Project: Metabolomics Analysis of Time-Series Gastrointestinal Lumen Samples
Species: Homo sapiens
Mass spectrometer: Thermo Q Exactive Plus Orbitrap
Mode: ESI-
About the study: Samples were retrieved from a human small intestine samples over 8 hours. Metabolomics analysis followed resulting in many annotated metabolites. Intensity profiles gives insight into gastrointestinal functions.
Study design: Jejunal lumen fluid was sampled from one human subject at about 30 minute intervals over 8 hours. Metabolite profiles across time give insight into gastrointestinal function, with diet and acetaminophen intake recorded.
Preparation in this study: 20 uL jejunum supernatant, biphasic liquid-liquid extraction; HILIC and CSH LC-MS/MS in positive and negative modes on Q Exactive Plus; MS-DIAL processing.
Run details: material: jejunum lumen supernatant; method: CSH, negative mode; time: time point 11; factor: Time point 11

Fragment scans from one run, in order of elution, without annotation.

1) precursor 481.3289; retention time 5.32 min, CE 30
131.970; 42.94
179.208; 36.28
189.886; 39.79
203.082; 60.60
222.921; 44.68
225.905; 40.99
270.137; 39.23
391.234; 100.00

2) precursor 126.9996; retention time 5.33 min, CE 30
76.203; 89.85
80.498; 80.44
86.907; 100.00
120.651; 90.19

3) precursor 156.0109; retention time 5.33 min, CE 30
78.972; 1.58
79.980; 1.64
92.049; 44.58
156.011; 100.00

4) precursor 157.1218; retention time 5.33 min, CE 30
75.007; 5.91
92.049; 3.42
93.052; 4.92
98.938; 17.19
113.095; 4.21
113.925; 70.51
115.960; 3.13
139.990; 2.89
157.122; 100.00

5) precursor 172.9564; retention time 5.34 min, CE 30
154.946; 100.00
172.956; 19.82

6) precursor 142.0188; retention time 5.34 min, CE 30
96.450; 91.74
98.270; 93.09
98.461; 100.00

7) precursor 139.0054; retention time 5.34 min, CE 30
96.959; 100.00
100.636; 5.78
139.005; 31.57

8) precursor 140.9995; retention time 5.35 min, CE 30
79.448; 100.00
99.708; 75.83
102.529; 85.50

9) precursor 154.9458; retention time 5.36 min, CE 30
72.951; 0.94
72.991; 3.81
154.946; 100.00

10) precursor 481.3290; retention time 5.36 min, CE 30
83.049; 75.44
86.019; 93.80
116.957; 75.88
203.084; 87.16
289.922; 81.01
391.232; 100.00

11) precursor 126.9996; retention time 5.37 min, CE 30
75.910; 100.00
76.303; 86.33
115.246; 81.35
122.138; 93.59

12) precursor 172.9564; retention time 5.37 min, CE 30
154.946; 100.00
172.956; 20.45

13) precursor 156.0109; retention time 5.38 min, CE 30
78.972; 3.30
79.979; 1.94
92.049; 44.51
156.011; 100.00

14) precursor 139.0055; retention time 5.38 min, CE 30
85.297; 2.51
96.958; 100.00
98.129; 2.23
139.005; 25.61

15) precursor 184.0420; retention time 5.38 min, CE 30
70.947; 0.98
76.968; 4.99
94.979; 3.94
166.032; 8.85
182.026; 1.60
184.042; 100.00

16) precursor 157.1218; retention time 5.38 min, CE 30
75.007; 2.77
79.979; 2.57
93.052; 4.00
98.937; 10.05
101.993; 2.11
113.096; 3.72
113.924; 46.46
114.932; 2.06
151.078; 2.40
157.122; 100.00

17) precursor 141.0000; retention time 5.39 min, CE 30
75.006; 79.64
75.067; 79.35
87.011; 73.10
93.872; 76.42
98.064; 100.00
99.887; 79.25
101.949; 94.87
104.056; 83.64
118.980; 71.29
133.960; 75.83
135.824; 87.26
137.904; 75.34

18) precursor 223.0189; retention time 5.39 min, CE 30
89.072; 4.13
99.004; 5.69
141.015; 100.00
141.051; 4.67
203.073; 5.50

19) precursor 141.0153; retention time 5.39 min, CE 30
84.563; 66.36
122.835; 71.73
141.018; 100.00

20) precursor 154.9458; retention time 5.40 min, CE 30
72.992; 2.79
77.672; 1.14
154.946; 100.00

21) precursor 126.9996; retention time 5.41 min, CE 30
96.781; 100.00

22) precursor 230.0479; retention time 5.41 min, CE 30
120.097; 47.44
198.038; 50.98
201.239; 100.00
217.763; 60.94

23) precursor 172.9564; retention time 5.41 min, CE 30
154.946; 100.00
172.956; 19.46

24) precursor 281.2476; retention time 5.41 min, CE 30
201.233; 1.63
281.248; 100.00

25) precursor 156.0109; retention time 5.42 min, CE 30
78.972; 1.58
79.979; 3.88
92.049; 46.31
156.011; 100.00

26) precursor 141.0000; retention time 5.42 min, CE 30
77.059; 98.63
102.455; 98.00
123.409; 100.00

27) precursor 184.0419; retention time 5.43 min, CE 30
76.968; 5.96
94.979; 2.16
102.080; 1.03
166.031; 10.00
182.026; 1.80
184.042; 100.00

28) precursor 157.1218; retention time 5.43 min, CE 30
75.007; 5.07
75.888; 1.93
93.052; 4.51
96.975; 2.51
98.937; 11.93
113.095; 4.46
113.925; 49.85
157.122; 100.00

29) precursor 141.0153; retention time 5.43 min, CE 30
70.694; 59.18
79.003; 55.62
91.385; 61.47
98.955; 100.00

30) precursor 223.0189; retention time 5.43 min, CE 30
104.136; 4.71
116.971; 4.63
141.015; 100.00
197.882; 4.20
210.057; 3.73

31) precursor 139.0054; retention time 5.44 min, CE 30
80.019; 3.24
96.958; 100.00
137.116; 3.31
139.005; 31.30

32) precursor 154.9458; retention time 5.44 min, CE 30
72.991; 2.11
154.946; 100.00

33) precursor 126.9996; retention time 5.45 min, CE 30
77.602; 100.00

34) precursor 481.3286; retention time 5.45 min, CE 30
74.937; 7.48
81.033; 13.35
83.049; 100.00
148.997; 9.01
201.236; 18.07
234.955; 8.93
391.235; 11.75
407.031; 9.67

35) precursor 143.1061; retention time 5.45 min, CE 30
119.081; 55.78
120.626; 60.43
143.106; 100.00

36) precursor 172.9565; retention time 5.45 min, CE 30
154.946; 100.00
172.956; 20.98

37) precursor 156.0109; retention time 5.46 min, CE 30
78.972; 3.27
79.980; 1.61
92.049; 47.31
156.011; 100.00

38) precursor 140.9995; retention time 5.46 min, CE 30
73.892; 91.80
82.921; 100.00
83.888; 88.13
84.963; 97.36
89.039; 79.59
92.894; 78.08
93.031; 75.59
95.993; 95.21
98.114; 71.39
104.106; 81.01
104.984; 92.24
105.873; 80.76
106.986; 84.08
107.083; 86.13
108.895; 75.78
116.993; 81.93

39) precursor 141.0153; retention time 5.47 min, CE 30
70.547; 51.27
141.017; 100.00

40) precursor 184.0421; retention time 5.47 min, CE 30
76.968; 3.62
94.979; 2.66
120.070; 1.52
166.031; 7.98
184.042; 100.00
